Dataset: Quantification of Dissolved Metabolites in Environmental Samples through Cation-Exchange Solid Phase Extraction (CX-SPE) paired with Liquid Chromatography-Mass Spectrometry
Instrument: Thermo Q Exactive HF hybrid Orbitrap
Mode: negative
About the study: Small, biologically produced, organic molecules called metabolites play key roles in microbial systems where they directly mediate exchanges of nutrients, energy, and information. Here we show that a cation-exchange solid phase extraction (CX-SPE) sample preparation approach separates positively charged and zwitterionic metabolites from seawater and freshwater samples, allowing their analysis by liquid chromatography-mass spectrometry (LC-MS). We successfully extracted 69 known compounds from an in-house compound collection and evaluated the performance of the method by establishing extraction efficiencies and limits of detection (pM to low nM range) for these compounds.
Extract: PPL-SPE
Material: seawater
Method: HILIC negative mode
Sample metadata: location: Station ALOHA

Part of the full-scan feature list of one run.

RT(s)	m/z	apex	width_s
103	237.114	1.3e5	24
103	319.119	1.2e5	24
103	293.140	1.2e5	34
103	225.113	1.2e5	33
103	279.088	1.1e5	33
103	167.053	1.0e5	34
103	305.104	8.8e4	29
103	263.129	8.2e4	21
103	207.066	7.8e4	19
103	235.098	6.6e4	25
103	277.073	6.6e4	9
103	177.019	6.3e4	4
103	209.118	5.7e4	10
104	159.102	1.1e5	8
104	321.172	7.1e4	41
104	179.035	6.9e4	8
105	226.935	2.2e5	7
105	153.022	1.6e5	7
105	240.951	9.7e4	6
105	242.949	7.9e4	5
105	179.107	6.4e4	10
105	191.071	6.4e4	12
105	207.103	6.2e4	9
106	228.933	2.7e5	7
106	213.113	2.3e5	14
106	195.102	1.7e5	11
106	165.092	1.6e5	12
106	175.097	1.2e5	6
106	193.087	1.1e5	26
106	294.844	1.0e5	10
106	189.040	9.5e4	7
106	457.266	8.6e4	11
106	215.129	5.8e4	7
106	331.120	5.8e4	23
106	263.093	5.8e4	33
106	501.293	5.6e4	11
106	292.846	5.3e4	5
106	283.156	5.2e4	18
106	355.177	4.7e4	7
107	223.098	1.1e5	44
107	151.076	8.4e4	41
107	307.083	6.4e4	32
107	296.842	5.6e4	4
107	233.155	5.5e4	8
107	333.099	4.8e4	23
108	294.948	9.5e4	5
108	158.911	8.8e4	7
108	295.156	7.9e4	39
108	160.911	6.9e4	6
108	421.188	6.2e4	31
109	117.018	5.0e4	6
110	169.123	7.1e4	11
110	223.134	5.5e4	23
110	227.336	4.8e4	17
110	296.114	4.2e4	13
111	211.098	2.0e5	25
111	369.214	1.3e5	10
111	182.046	1.0e5	8
111	413.240	1.0e5	10
111	135.081	7.8e4	12
111	169.051	7.4e4	13
111	291.088	6.0e4	19
111	393.193	5.2e4	31
111	97.065	4.2e4	8
112	112.985	2.2e5	6
112	228.161	1.6e5	6
112	219.992	1.4e5	6
112	213.964	1.2e5	6
112	405.156	1.1e5	33
112	294.984	9.3e4	6
112	121.065	7.3e4	12
112	167.107	6.4e4	21
112	199.074	6.1e4	13
112	121.059	5.7e4	13
113	325.186	2.7e5	26
113	187.134	1.4e5	9
113	195.066	1.3e5	34
113	169.014	1.3e5	8
113	127.076	5.9e4	20
113	300.171	5.5e4	10
113	155.107	4.6e4	19
113	161.060	4.4e4	8
114	156.056	1.1e5	59
114	115.029	9.5e4	46
114	296.143	8.7e4	13
114	99.055	6.3e4	27
114	125.024	4.8e4	5
114	339.905	3.7e4	7
115	89.013	2.0e5	12
115	180.927	1.6e5	8
115	154.087	1.3e5	139
115	153.055	1.2e5	11
115	132.950	9.0e4	6
115	107.037	9.0e4	20
115	174.067	8.8e4	11
115	286.920	7.9e4	5
115	226.876	7.6e4	5
115	255.018	7.3e4	6
115	211.074	6.9e4	10
115	288.918	6.7e4	6
